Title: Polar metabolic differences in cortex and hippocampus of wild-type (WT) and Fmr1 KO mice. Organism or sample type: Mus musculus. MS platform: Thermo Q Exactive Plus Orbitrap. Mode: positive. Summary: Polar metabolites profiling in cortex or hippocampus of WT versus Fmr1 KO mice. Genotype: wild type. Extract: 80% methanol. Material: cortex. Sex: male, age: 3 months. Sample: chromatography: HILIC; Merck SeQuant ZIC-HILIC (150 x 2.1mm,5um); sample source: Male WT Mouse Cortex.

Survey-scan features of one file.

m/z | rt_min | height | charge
103.956 | 0.17 | 7.3e5 | -
144.982 | 0.20 | 6.3e6 | 1
113.108 | 0.37 | 1.0e6 | -
172.112 | 0.37 | 6.9e5 | -
144.982 | 0.39 | 4.1e6 | 1
74.097 | 0.41 | 4.5e6 | -
74.097 | 0.54 | 3.9e6 | -
146.980 | 0.66 | 1.4e6 | -
130.159 | 0.71 | 3.7e6 | -
123.055 | 0.78 | 1.8e6 | -
104.107 | 0.80 | 1.7e6 | -
171.149 | 0.83 | 8.7e6 | -
144.982 | 0.83 | 8.4e6 | 1
215.154 | 0.83 | 2.0e6 | 1
98.985 | 0.83 | 1.1e6 | -
279.093 | 0.83 | 1.1e6 | 1
103.956 | 0.83 | 9.0e5 | -
185.111 | 0.83 | 8.9e5 | -
113.108 | 0.85 | 1.1e6 | -
74.097 | 0.88 | 4.8e6 | -
144.982 | 1.05 | 5.6e6 | 1
88.076 | 1.05 | 3.6e6 | -
104.107 | 1.05 | 7.5e5 | -
158.096 | 1.07 | 3.4e6 | -
144.982 | 1.19 | 4.3e6 | -
146.980 | 1.19 | 1.9e6 | -
171.113 | 1.19 | 1.5e6 | -
104.107 | 1.24 | 1.6e6 | -
130.159 | 1.27 | 8.6e6 | 1
88.076 | 1.27 | 3.6e6 | -
114.066 | 1.27 | 2.0e6 | -
104.071 | 1.27 | 1.3e6 | -
131.162 | 1.27 | 7.6e5 | -
155.047 | 1.27 | 6.7e5 | -
158.096 | 1.36 | 3.2e6 | -
836.543 | 1.41 | 4.4e6 | 1
627.534 | 1.41 | 1.8e6 | 1
663.453 | 1.44 | 1.1e6 | 1
485.290 | 1.44 | 9.3e5 | 1
502.316 | 1.44 | 6.8e5 | 1
84.509 | 1.46 | 9.2e5 | -
782.569 | 1.49 | 3.9e6 | 1
806.569 | 1.49 | 2.1e6 | 1
706.538 | 1.49 | 1.4e6 | 1
808.584 | 1.49 | 1.2e6 | 1
792.551 | 1.49 | 9.4e5 | 1
768.553 | 1.49 | 9.3e5 | 1
834.600 | 1.49 | 7.8e5 | 1
732.554 | 1.51 | 2.8e6 | 1
810.600 | 1.51 | 2.7e6 | 1
786.600 | 1.51 | 1.9e6 | 1
104.107 | 1.51 | 1.4e6 | -
758.569 | 1.51 | 1.3e6 | 1
215.154 | 1.51 | 1.2e6 | -
86.097 | 1.51 | 1.0e6 | -
760.584 | 1.53 | 2.2e7 | 1
734.569 | 1.53 | 1.6e7 | 1
84.509 | 1.53 | 1.2e6 | -
376.259 | 1.53 | 1.2e6 | 1
81.618 | 1.53 | 8.4e5 | -
729.589 | 1.53 | 6.7e5 | 1
731.606 | 1.56 | 3.4e6 | 1
788.615 | 1.56 | 2.8e6 | 1
144.982 | 1.56 | 2.6e6 | -
146.980 | 1.56 | 1.2e6 | -
184.073 | 1.56 | 1.2e6 | -
393.286 | 1.61 | 1.6e6 | 1
657.234 | 1.63 | 1.3e7 | 1
548.540 | 1.63 | 1.0e6 | 1
566.551 | 1.63 | 7.6e5 | 1
73.026 | 1.63 | 7.3e5 | -
366.139 | 1.70 | 2.2e6 | 1
919.492 | 1.73 | 2.0e6 | 2
258.243 | 1.73 | 1.8e6 | 1
524.371 | 1.73 | 7.1e5 | -
522.355 | 1.77 | 7.0e5 | 1
370.258 | 1.80 | 1.3e6 | 1
317.211 | 1.80 | 8.4e5 | 1
335.221 | 1.82 | 9.3e5 | 1
255.159 | 1.82 | 7.5e5 | 1
496.340 | 1.85 | 4.8e6 | 1
163.112 | 1.85 | 8.5e5 | -
233.117 | 1.87 | 7.0e5 | 1
449.125 | 1.89 | 2.8e6 | 1
144.982 | 1.92 | 2.8e6 | -
290.269 | 1.92 | 1.6e6 | 1
146.980 | 1.92 | 1.2e6 | -
261.127 | 1.92 | 9.9e5 | 1
123.081 | 1.92 | 8.6e5 | 1
466.152 | 1.94 | 8.3e5 | 1
287.081 | 1.97 | 3.0e7 | 1
332.138 | 1.97 | 1.2e6 | 1
177.067 | 1.97 | 1.0e6 | -
360.170 | 1.97 | 1.0e6 | 1
226.180 | 1.99 | 2.6e6 | 1
388.254 | 1.99 | 9.2e5 | 1
244.191 | 1.99 | 8.8e5 | 1
301.060 | 2.01 | 1.4e6 | 1
344.228 | 2.01 | 1.2e6 | 1
253.164 | 2.04 | 7.8e5 | -
